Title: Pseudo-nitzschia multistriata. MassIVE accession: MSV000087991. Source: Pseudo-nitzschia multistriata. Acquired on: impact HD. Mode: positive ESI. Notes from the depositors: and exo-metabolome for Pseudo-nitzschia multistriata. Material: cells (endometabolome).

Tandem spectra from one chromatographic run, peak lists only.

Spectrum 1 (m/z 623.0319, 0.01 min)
peak_mz | 623.032 | 540.003 | 477.984 | 558.014 | 475.988 | 393.960 | 455.981 | 415.963 | 413.968 | 541.006 | 331.940 | 351.948 | 289.926 | 353.943 | 457.976 | 287.930 | 291.922 | 290.910
Rel. Int. | 1000 | 924 | 354 | 290 | 201 | 199 | 183 | 126 | 121 | 112 | 107 | 76 | 58 | 52 | 49 | 41 | 39 | 38

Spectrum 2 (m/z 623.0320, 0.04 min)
peak_mz | 623.032 | 540.003 | 477.984 | 558.014 | 475.989 | 393.961 | 455.981 | 415.964 | 541.006 | 413.968 | 331.939 | 351.947 | 289.926 | 457.977 | 287.931 | 478.985 | 353.942 | 291.922
Rel. Int. | 1000 | 921 | 345 | 286 | 187 | 184 | 155 | 137 | 108 | 107 | 92 | 58 | 49 | 45 | 41 | 38 | 38 | 35

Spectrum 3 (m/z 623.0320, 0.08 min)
peak_mz | 623.032 | 540.003 | 558.014 | 477.983 | 475.988 | 393.961 | 455.980 | 415.964 | 413.968 | 541.005 | 331.939 | 351.948 | 457.977 | 289.926 | 478.983 | 353.944 | 291.923
Rel. Int. | 1000 | 918 | 315 | 305 | 190 | 181 | 170 | 114 | 111 | 104 | 88 | 66 | 52 | 44 | 40 | 38 | 36

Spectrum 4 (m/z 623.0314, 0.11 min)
peak_mz | 623.032 | 540.003 | 477.983 | 558.014 | 393.960 | 475.988 | 455.981 | 413.968 | 415.964 | 541.005 | 331.939 | 351.948 | 457.979 | 289.926 | 353.944 | 291.921 | 290.912 | 329.944
Rel. Int. | 1000 | 893 | 328 | 282 | 186 | 184 | 168 | 150 | 121 | 116 | 92 | 70 | 58 | 51 | 43 | 40 | 39 | 38

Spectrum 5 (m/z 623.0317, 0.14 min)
peak_mz | 623.032 | 540.002 | 477.983 | 558.014 | 393.961 | 475.989 | 455.980 | 413.968 | 415.964 | 541.005 | 331.940 | 351.947 | 289.926 | 457.979 | 353.946 | 478.985 | 287.931 | 329.944
Rel. Int. | 1000 | 852 | 321 | 297 | 197 | 185 | 175 | 126 | 121 | 113 | 96 | 64 | 54 | 54 | 48 | 42 | 37 | 36

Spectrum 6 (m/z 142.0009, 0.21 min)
peak_mz | 136.995 | 118.981 | 137.996 | 120.980 | 100.967 | 82.954 | 112.992 | 101.970 | 125.999 | 119.981 | 138.991 | 98.987
Rel. Int. | 1000 | 546 | 127 | 93 | 92 | 87 | 78 | 77 | 77 | 74 | 65 | 50

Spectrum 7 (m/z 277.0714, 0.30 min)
peak_mz | 277.071 | 80.902 | 82.900 | 164.889 | 83.998 | 260.938 | 220.993 | 180.875 | 98.874
Rel. Int. | 1000 | 168 | 167 | 105 | 72 | 72 | 62 | 61 | 48

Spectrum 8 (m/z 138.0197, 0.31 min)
peak_mz | 138.020 | 96.001 | 94.022 | 77.988 | 78.995 | 93.013 | 92.008 | 124.001
Rel. Int. | 1000 | 947 | 762 | 746 | 259 | 159 | 102 | 52

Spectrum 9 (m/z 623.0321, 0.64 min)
peak_mz | 623.032 | 540.003 | 477.984 | 558.014 | 475.988 | 393.961 | 455.980 | 413.968 | 415.963 | 331.940 | 541.006 | 351.948 | 289.926 | 457.977 | 353.943 | 395.957 | 478.982 | 287.929
Rel. Int. | 1000 | 921 | 375 | 315 | 215 | 183 | 171 | 131 | 122 | 110 | 110 | 79 | 69 | 56 | 43 | 41 | 40 | 38

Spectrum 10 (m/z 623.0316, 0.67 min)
peak_mz | 623.032 | 540.002 | 477.984 | 558.014 | 393.960 | 475.987 | 455.981 | 413.968 | 415.963 | 541.006 | 331.939 | 351.948 | 457.977 | 289.926 | 478.985 | 329.943 | 291.922 | 353.942
Rel. Int. | 1000 | 882 | 348 | 294 | 186 | 182 | 170 | 112 | 102 | 101 | 97 | 67 | 60 | 50 | 43 | 40 | 40 | 38

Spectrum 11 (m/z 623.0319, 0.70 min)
peak_mz | 623.032 | 540.003 | 558.014 | 477.983 | 475.988 | 393.961 | 455.981 | 413.967 | 415.964 | 331.940 | 541.006 | 351.947 | 457.976 | 289.926 | 478.982 | 353.943 | 395.956 | 559.015
Rel. Int. | 1000 | 890 | 316 | 314 | 203 | 200 | 153 | 129 | 115 | 106 | 104 | 76 | 59 | 55 | 46 | 46 | 41 | 36

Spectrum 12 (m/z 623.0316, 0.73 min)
peak_mz | 623.032 | 540.003 | 477.984 | 558.014 | 475.988 | 393.960 | 455.981 | 413.968 | 415.964 | 541.005 | 331.940 | 351.947 | 289.927 | 457.977 | 559.017 | 478.982 | 395.958 | 353.942
Rel. Int. | 1000 | 905 | 337 | 309 | 206 | 186 | 176 | 131 | 123 | 117 | 103 | 72 | 58 | 56 | 41 | 40 | 40 | 40

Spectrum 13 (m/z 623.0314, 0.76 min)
peak_mz | 623.032 | 540.003 | 477.983 | 558.014 | 475.988 | 393.960 | 455.981 | 413.968 | 415.964 | 541.006 | 331.940 | 351.948 | 289.926 | 457.978 | 291.922 | 559.017 | 478.980 | 353.942
Rel. Int. | 1000 | 874 | 352 | 296 | 201 | 196 | 170 | 129 | 115 | 104 | 101 | 71 | 54 | 50 | 39 | 38 | 37 | 35

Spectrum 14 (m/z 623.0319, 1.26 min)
peak_mz | 623.031 | 540.002 | 477.983 | 558.014 | 393.960 | 475.988 | 455.980 | 413.969 | 541.005 | 415.963 | 331.939 | 351.948 | 289.926 | 457.977 | 353.941 | 373.953
Rel. Int. | 1000 | 835 | 312 | 280 | 182 | 181 | 150 | 112 | 103 | 101 | 87 | 70 | 61 | 54 | 37 | 37

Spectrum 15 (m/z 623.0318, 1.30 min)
peak_mz | 623.032 | 540.003 | 477.983 | 558.014 | 475.988 | 393.960 | 455.980 | 415.963 | 413.968 | 541.006 | 331.940 | 351.947 | 289.926 | 457.976 | 269.918 | 478.980 | 353.942
Rel. Int. | 1000 | 824 | 315 | 286 | 189 | 178 | 164 | 117 | 115 | 96 | 95 | 73 | 47 | 45 | 42 | 40 | 39

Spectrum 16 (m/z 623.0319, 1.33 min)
peak_mz | 623.032 | 540.003 | 477.983 | 558.014 | 475.987 | 393.960 | 455.980 | 541.005 | 415.964 | 413.967 | 331.940 | 351.946 | 289.926 | 457.976 | 353.943 | 333.936 | 559.014
Rel. Int. | 1000 | 915 | 328 | 298 | 191 | 183 | 163 | 116 | 115 | 107 | 103 | 66 | 54 | 50 | 49 | 38 | 37

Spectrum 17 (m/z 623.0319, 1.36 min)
peak_mz | 623.032 | 540.003 | 477.984 | 558.014 | 393.961 | 475.988 | 455.981 | 413.968 | 415.963 | 541.007 | 331.940 | 351.947 | 289.926 | 457.976 | 353.943 | 478.982 | 559.019 | 269.918
Rel. Int. | 1000 | 878 | 339 | 293 | 196 | 186 | 152 | 127 | 118 | 103 | 98 | 85 | 56 | 50 | 41 | 40 | 38 | 36

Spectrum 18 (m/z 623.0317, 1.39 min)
peak_mz | 623.032 | 540.003 | 477.983 | 558.014 | 475.988 | 393.960 | 455.981 | 415.963 | 413.969 | 541.005 | 331.941 | 351.948 | 289.926 | 457.976 | 559.016 | 353.943
Rel. Int. | 1000 | 928 | 321 | 282 | 200 | 186 | 152 | 128 | 115 | 108 | 98 | 59 | 55 | 55 | 42 | 36

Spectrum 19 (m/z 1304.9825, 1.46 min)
peak_mz | 701.964 | 703.963 | 1304.995 | 726.979 | 711.970 | 702.967 | 704.963 | 622.027
Rel. Int. | 1000 | 661 | 111 | 82 | 69 | 59 | 54 | 52

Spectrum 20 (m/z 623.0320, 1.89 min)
peak_mz | 623.032 | 540.003 | 477.983 | 558.015 | 475.988 | 393.961 | 455.980 | 415.964 | 413.969 | 541.006 | 331.940 | 351.948 | 457.977 | 289.926 | 353.944 | 478.981 | 287.930 | 559.017
Rel. Int. | 1000 | 899 | 347 | 325 | 210 | 190 | 175 | 131 | 127 | 105 | 93 | 80 | 63 | 52 | 52 | 39 | 38 | 37

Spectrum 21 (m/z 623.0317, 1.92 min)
peak_mz | 623.032 | 540.002 | 477.983 | 558.014 | 475.988 | 393.960 | 455.980 | 413.967 | 415.964 | 541.006 | 331.939 | 351.947 | 457.976 | 289.925 | 269.917 | 559.015 | 353.943 | 290.909
Rel. Int. | 1000 | 839 | 310 | 295 | 194 | 171 | 164 | 123 | 112 | 107 | 94 | 69 | 52 | 51 | 39 | 36 | 35 | 35

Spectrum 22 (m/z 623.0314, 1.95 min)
peak_mz | 623.032 | 540.003 | 477.984 | 558.014 | 393.961 | 475.987 | 455.981 | 413.967 | 415.963 | 541.005 | 331.939 | 351.947 | 289.926 | 457.977 | 353.944 | 559.017 | 478.981
Rel. Int. | 1000 | 871 | 326 | 290 | 177 | 175 | 171 | 130 | 112 | 104 | 91 | 77 | 54 | 49 | 43 | 39 | 36

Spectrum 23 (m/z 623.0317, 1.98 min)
peak_mz | 623.032 | 540.003 | 477.984 | 558.014 | 475.988 | 393.960 | 455.980 | 413.968 | 415.963 | 541.006 | 331.940 | 351.948 | 289.927 | 457.975 | 559.018 | 373.954 | 478.982 | 287.930
Rel. Int. | 1000 | 866 | 317 | 302 | 195 | 182 | 158 | 125 | 114 | 106 | 93 | 70 | 48 | 45 | 40 | 38 | 37 | 36

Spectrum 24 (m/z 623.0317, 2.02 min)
peak_mz | 623.032 | 540.003 | 477.983 | 558.014 | 393.960 | 475.988 | 455.980 | 413.968 | 415.965 | 541.005 | 331.940 | 351.948 | 289.925 | 457.975 | 559.018 | 329.944 | 353.944 | 333.935
Rel. Int. | 1000 | 952 | 365 | 328 | 202 | 187 | 175 | 143 | 132 | 111 | 101 | 66 | 53 | 48 | 41 | 40 | 39 | 38

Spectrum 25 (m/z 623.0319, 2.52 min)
peak_mz | 623.032 | 540.003 | 477.984 | 558.014 | 475.987 | 393.960 | 455.980 | 415.964 | 413.967 | 541.004 | 331.940 | 351.949 | 289.925 | 457.977 | 353.943 | 478.979 | 333.936 | 291.921
Rel. Int. | 1000 | 920 | 329 | 311 | 198 | 192 | 179 | 124 | 124 | 106 | 105 | 65 | 55 | 52 | 50 | 42 | 42 | 40

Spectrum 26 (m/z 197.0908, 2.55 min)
peak_mz | 133.065 | 105.029 | 91.011 | 107.045 | 179.078 | 150.936 | 161.064 | 95.007 | 146.039 | 119.020 | 135.080 | 131.050 | 117.033 | 119.048 | 134.069 | 118.039 | 93.027 | 132.924
Rel. Int. | 1000 | 801 | 458 | 385 | 292 | 234 | 206 | 132 | 124 | 118 | 107 | 105 | 105 | 99 | 93 | 92 | 77 | 77

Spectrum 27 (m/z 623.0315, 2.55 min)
peak_mz | 623.032 | 540.002 | 477.984 | 558.013 | 393.961 | 475.986 | 455.980 | 413.967 | 541.005 | 415.964 | 331.939 | 351.947 | 457.976 | 289.925 | 478.983 | 353.942 | 290.909 | 391.964
Rel. Int. | 1000 | 921 | 325 | 290 | 199 | 196 | 165 | 119 | 108 | 103 | 79 | 69 | 61 | 57 | 47 | 41 | 37 | 37

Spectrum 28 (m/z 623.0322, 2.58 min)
peak_mz | 623.032 | 540.003 | 477.984 | 558.014 | 475.987 | 393.960 | 455.979 | 413.967 | 415.964 | 331.940 | 541.006 | 351.946 | 289.925 | 291.921 | 457.977 | 478.985 | 353.942
Rel. Int. | 1000 | 932 | 348 | 306 | 193 | 182 | 154 | 120 | 119 | 107 | 90 | 81 | 54 | 45 | 43 | 42 | 39

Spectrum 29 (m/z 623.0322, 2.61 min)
peak_mz | 623.032 | 540.003 | 477.984 | 558.015 | 475.988 | 455.980 | 393.961 | 413.968 | 415.964 | 331.939 | 541.007 | 351.949 | 289.927 | 457.976 | 373.954 | 353.943 | 287.929 | 329.943
Rel. Int. | 1000 | 874 | 342 | 314 | 185 | 178 | 170 | 127 | 126 | 102 | 100 | 82 | 62 | 46 | 44 | 39 | 39 | 38

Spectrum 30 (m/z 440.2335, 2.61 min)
peak_mz | 184.045 | 104.067 | 124.963 | 185.049 | 440.232 | 86.051 | 109.062 | 165.094 | 258.093 | 422.226 | 257.154 | 95.042
Rel. Int. | 1000 | 166 | 102 | 94 | 91 | 59 | 38 | 26 | 25 | 23 | 23 | 20

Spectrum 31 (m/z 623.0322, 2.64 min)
peak_mz | 623.032 | 540.002 | 477.984 | 558.014 | 475.988 | 393.960 | 455.980 | 413.968 | 415.962 | 541.006 | 331.940 | 351.947 | 289.925 | 457.977 | 478.980 | 353.942 | 395.956 | 373.953
Rel. Int. | 1000 | 809 | 317 | 275 | 203 | 186 | 166 | 111 | 104 | 99 | 93 | 70 | 54 | 43 | 39 | 38 | 36 | 34

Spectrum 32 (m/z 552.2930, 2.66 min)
peak_mz | 184.045 | 552.293 | 104.066 | 319.214 | 534.283 | 185.047 | 124.962 | 216.057 | 258.088 | 86.051 | 135.043 | 109.064
Rel. Int. | 1000 | 158 | 110 | 67 | 57 | 51 | 44 | 43 | 32 | 27 | 26 | 24

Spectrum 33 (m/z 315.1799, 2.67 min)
peak_mz | 135.044 | 177.062 | 149.063 | 95.006 | 315.182 | 107.045 | 145.068 | 131.051 | 105.029 | 149.026 | 133.065 | 159.049 | 259.113 | 157.069 | 159.085 | 91.010 | 187.083 | 213.106
Rel. Int. | 1000 | 789 | 465 | 448 | 439 | 424 | 421 | 415 | 391 | 389 | 361 | 358 | 352 | 328 | 315 | 296 | 293 | 281

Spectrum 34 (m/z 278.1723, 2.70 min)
peak_mz | 191.058 | 233.110 | 218.085 | 117.031 | 205.075 | 105.029 | 278.172 | 91.011 | 155.053 | 179.056 | 204.067 | 203.060 | 178.048 | 192.064 | 129.033 | 193.073 | 234.113 | 115.015
Rel. Int. | 1000 | 950 | 699 | 636 | 597 | 492 | 475 | 470 | 426 | 374 | 313 | 298 | 293 | 266 | 224 | 168 | 141 | 125

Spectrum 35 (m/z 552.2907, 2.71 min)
peak_mz | 184.045 | 552.292 | 104.066 | 534.277 | 86.052 | 185.049 | 124.962 | 278.172 | 137.024 | 258.089 | 535.283 | 105.069
Rel. Int. | 1000 | 248 | 192 | 100 | 46 | 45 | 41 | 37 | 35 | 30 | 27 | 23

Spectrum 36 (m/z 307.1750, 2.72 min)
peak_mz | 109.061 | 109.025 | 137.027 | 83.041 | 151.044 | 137.060 | 123.042 | 111.040 | 121.066 | 133.065 | 138.029 | 95.006 | 249.084 | 85.056 | 215.086 | 124.963 | 184.042 | 139.029
Rel. Int. | 1000 | 202 | 120 | 87 | 76 | 75 | 73 | 66 | 58 | 58 | 58 | 51 | 45 | 43 | 43 | 41 | 40 | 39

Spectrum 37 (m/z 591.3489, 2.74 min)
peak_mz | 278.172 | 279.175 | 233.110 | 184.045 | 105.029 | 117.031 | 234.114 | 191.059
Rel. Int. | 1000 | 219 | 155 | 62 | 26 | 23 | 22 | 20

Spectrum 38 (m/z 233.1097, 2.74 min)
peak_mz | 218.085 | 203.060 | 191.058 | 117.031 | 205.074 | 204.067 | 233.110 | 178.048 | 217.077 | 91.012 | 129.034 | 105.029 | 155.053 | 216.075 | 192.063 | 219.089 | 206.084 | 202.051
Rel. Int. | 1000 | 790 | 595 | 448 | 414 | 391 | 354 | 334 | 333 | 255 | 241 | 228 | 223 | 167 | 158 | 135 | 130 | 125

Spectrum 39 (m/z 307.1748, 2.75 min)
peak_mz | 109.061 | 109.025 | 110.065 | 133.067 | 119.047 | 81.023 | 137.060 | 147.049 | 83.043 | 145.067 | 93.025 | 107.042 | 171.082 | 121.063 | 127.076 | 187.085 | 135.083 | 137.021
Rel. Int. | 1000 | 257 | 232 | 83 | 80 | 79 | 75 | 70 | 64 | 64 | 56 | 55 | 54 | 49 | 48 | 44 | 43 | 40

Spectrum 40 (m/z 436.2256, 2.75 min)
peak_mz | 109.061 | 163.044 | 135.046 | 128.003 | 161.060 | 119.048 | 315.177 | 107.043 | 177.061 | 81.026 | 139.001 | 189.128 | 126.995 | 151.043 | 83.042 | 233.055 | 155.033 | 150.062
Rel. Int. | 1000 | 231 | 200 | 139 | 139 | 130 | 114 | 99 | 94 | 78 | 75 | 75 | 73 | 70 | 70 | 70 | 68 | 67

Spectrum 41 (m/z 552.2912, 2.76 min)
peak_mz | 184.045 | 278.170 | 104.067 | 279.175 | 233.110 | 126.996 | 552.290 | 105.031 | 185.047 | 121.062 | 229.132 | 109.063 | 473.228 | 117.030 | 277.165 | 549.312 | 191.060 | 216.059
Rel. Int. | 1000 | 648 | 161 | 154 | 100 | 89 | 73 | 72 | 72 | 61 | 58 | 55 | 54 | 53 | 53 | 52 | 51 | 48

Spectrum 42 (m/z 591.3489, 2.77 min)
peak_mz | 278.172 | 279.176 | 233.110 | 234.114 | 184.046 | 117.031
Rel. Int. | 1000 | 202 | 151 | 25 | 24 | 23

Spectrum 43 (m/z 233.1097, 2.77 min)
peak_mz | 218.084 | 203.060 | 204.067 | 191.058 | 91.011 | 205.074 | 233.110 | 217.077 | 178.049 | 105.029 | 117.031 | 155.054 | 115.014 | 192.064 | 141.035 | 190.050 | 129.033 | 219.088
Rel. Int. | 1000 | 925 | 783 | 751 | 639 | 607 | 574 | 554 | 453 | 401 | 327 | 322 | 189 | 183 | 177 | 169 | 168 | 151

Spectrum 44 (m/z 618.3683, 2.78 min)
peak_mz | 278.172 | 540.003 | 279.175 | 477.983 | 558.013 | 233.110 | 475.988 | 393.961 | 455.984 | 413.969 | 184.045 | 415.964 | 331.940 | 351.947 | 289.926 | 457.974 | 280.178 | 117.031
Rel. Int. | 1000 | 477 | 245 | 177 | 174 | 146 | 123 | 97 | 89 | 70 | 66 | 57 | 42 | 41 | 32 | 27 | 23 | 22

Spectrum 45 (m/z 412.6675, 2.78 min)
peak_mz | 126.995 | 128.002 | 138.999 | 141.012 | 185.013 | 151.044 | 184.045 | 137.059 | 128.993 | 155.037 | 336.126 | 87.994 | 121.062 | 138.068 | 165.021 | 183.997 | 149.063 | 163.084
Rel. Int. | 1000 | 190 | 122 | 68 | 62 | 58 | 48 | 40 | 32 | 28 | 28 | 27 | 25 | 25 | 25 | 24 | 23 | 22

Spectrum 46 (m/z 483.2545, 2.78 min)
peak_mz | 145.067 | 131.050 | 229.136 | 211.123 | 321.191 | 169.071 | 201.137 | 133.065 | 143.050 | 117.031 | 119.048 | 159.085 | 147.083 | 183.089 | 129.033 | 91.011 | 185.104 | 187.120
Rel. Int. | 1000 | 710 | 578 | 499 | 437 | 333 | 281 | 276 | 260 | 250 | 230 | 226 | 197 | 185 | 179 | 172 | 170 | 165

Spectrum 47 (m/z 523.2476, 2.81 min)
peak_mz | 523.248 | 184.045 | 277.162 | 331.086 | 521.232 | 104.064 | 137.023 | 351.202 | 481.201 | 259.059 | 231.153 | 203.028 | 361.190 | 145.068 | 185.013 | 107.045 | 126.996 | 201.013
Rel. Int. | 1000 | 93 | 48 | 41 | 38 | 31 | 24 | 23 | 22 | 17 | 16 | 16 | 16 | 16 | 14 | 12 | 12 | 12

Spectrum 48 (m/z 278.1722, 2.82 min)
peak_mz | 191.058 | 233.111 | 117.031 | 218.085 | 105.029 | 205.075 | 91.011 | 155.053 | 179.057 | 203.060 | 278.172 | 204.068 | 192.064 | 129.033 | 178.049 | 115.016 | 219.089 | 193.073
Rel. Int. | 1000 | 733 | 670 | 614 | 587 | 513 | 511 | 375 | 353 | 308 | 292 | 287 | 272 | 251 | 250 | 136 | 134 | 123

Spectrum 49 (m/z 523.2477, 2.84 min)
peak_mz | 523.249 | 184.045 | 277.161 | 351.204 | 521.235 | 137.025 | 231.151 | 249.163 | 278.164 | 213.140 | 295.174 | 320.206 | 352.202 | 104.067 | 133.066 | 159.086 | 185.010 | 105.029
Rel. Int. | 1000 | 282 | 258 | 152 | 140 | 102 | 78 | 72 | 57 | 56 | 50 | 38 | 37 | 35 | 34 | 33 | 32 | 30

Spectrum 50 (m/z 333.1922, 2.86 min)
peak_mz | 109.061 | 135.045 | 163.044 | 110.065 | 107.045 | 137.061 | 91.010 | 127.074 | 117.031 | 136.049 | 133.066 | 105.030 | 119.048 | 81.023 | 83.040 | 67.005
Rel. Int. | 1000 | 410 | 148 | 87 | 86 | 42 | 38 | 34 | 33 | 32 | 31 | 28 | 27 | 27 | 23 | 22

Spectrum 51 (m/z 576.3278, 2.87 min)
peak_mz | 184.045 | 517.252 | 104.066 | 393.254 | 576.328 | 518.255 | 185.050 | 124.963 | 86.052 | 319.212 | 394.257 | 558.310
Rel. Int. | 1000 | 162 | 154 | 113 | 71 | 55 | 53 | 45 | 43 | 41 | 36 | 35

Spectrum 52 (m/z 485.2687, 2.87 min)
peak_mz | 231.152 | 147.084 | 133.065 | 213.139 | 203.154 | 171.087 | 189.138 | 145.067 | 323.208 | 119.047 | 232.156 | 131.049 | 187.121 | 157.070 | 143.052 | 105.029 | 185.106 | 135.081
Rel. Int. | 1000 | 783 | 625 | 620 | 388 | 358 | 349 | 318 | 264 | 262 | 240 | 235 | 207 | 205 | 190 | 183 | 168 | 162

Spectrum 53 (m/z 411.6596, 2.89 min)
peak_mz | 138.998 | 126.995 | 128.002 | 140.005 | 184.002 | 128.992 | 141.009 | 409.255 | 96.025 | 97.965 | 95.017 | 338.129 | 409.208 | 143.052 | 123.042 | 138.065 | 87.997 | 344.131
Rel. Int. | 1000 | 677 | 142 | 137 | 63 | 54 | 50 | 48 | 47 | 46 | 42 | 40 | 38 | 30 | 28 | 25 | 24 | 22

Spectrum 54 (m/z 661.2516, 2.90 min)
peak_mz | 619.240 | 620.243 | 661.250 | 621.243 | 559.215 | 587.215 | 560.219 | 561.217 | 588.213 | 659.238 | 622.247 | 589.212 | 629.219 | 556.193 | 628.221
Rel. Int. | 1000 | 561 | 246 | 245 | 227 | 112 | 104 | 55 | 53 | 47 | 44 | 27 | 26 | 25 | 22

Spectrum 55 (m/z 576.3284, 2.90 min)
peak_mz | 184.045 | 104.066 | 517.252 | 393.253 | 576.328 | 518.257 | 394.256 | 185.050 | 319.211 | 124.962 | 86.052 | 258.088 | 558.317 | 337.225 | 126.994 | 559.317
Rel. Int. | 1000 | 222 | 213 | 149 | 148 | 78 | 49 | 47 | 42 | 37 | 35 | 32 | 32 | 26 | 23 | 22

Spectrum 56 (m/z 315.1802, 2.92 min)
peak_mz | 135.046 | 109.060 | 177.063 | 131.048 | 107.046 | 105.028 | 149.063 | 157.071 | 117.031 | 121.063 | 313.183 | 95.007 | 137.060 | 149.027 | 143.051 | 123.042 | 109.025 | 91.010
Rel. Int. | 1000 | 461 | 298 | 294 | 275 | 241 | 232 | 232 | 227 | 207 | 205 | 197 | 190 | 179 | 167 | 157 | 153 | 153

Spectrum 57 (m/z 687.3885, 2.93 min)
peak_mz | 355.176 | 356.179 | 660.242 | 357.184 | 673.255 | 659.236
Rel. Int. | 1000 | 191 | 43 | 28 | 23 | 20

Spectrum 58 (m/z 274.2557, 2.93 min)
peak_mz | 274.256 | 256.243 | 88.031 | 106.045 | 102.049 | 230.224 | 257.247 | 70.017 | 107.048 | 91.010 | 212.212 | 123.081 | 215.120 | 145.070 | 149.060 | 86.014 | 133.065 | 191.057
Rel. Int. | 1000 | 221 | 98 | 67 | 46 | 39 | 33 | 28 | 22 | 17 | 15 | 12 | 10 | 10 | 9 | 8 | 8 | 8

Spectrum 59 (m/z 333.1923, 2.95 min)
peak_mz | 109.061 | 135.045 | 107.045 | 163.045 | 110.065 | 133.066 | 137.060 | 105.029 | 136.049 | 91.011 | 315.180 | 117.031 | 81.024 | 95.006 | 127.074 | 161.065 | 179.078 | 177.062
Rel. Int. | 1000 | 476 | 278 | 273 | 91 | 76 | 70 | 62 | 59 | 55 | 43 | 41 | 41 | 41 | 40 | 39 | 37 | 34

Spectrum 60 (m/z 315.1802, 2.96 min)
peak_mz | 135.045 | 107.045 | 109.061 | 163.043 | 313.184 | 119.047 | 105.029 | 145.068 | 121.064 | 159.086 | 143.051 | 177.062 | 123.043 | 129.034 | 131.049 | 91.011 | 149.065 | 157.070
Rel. Int. | 1000 | 592 | 589 | 525 | 486 | 483 | 427 | 422 | 359 | 305 | 296 | 296 | 289 | 288 | 283 | 273 | 266 | 265
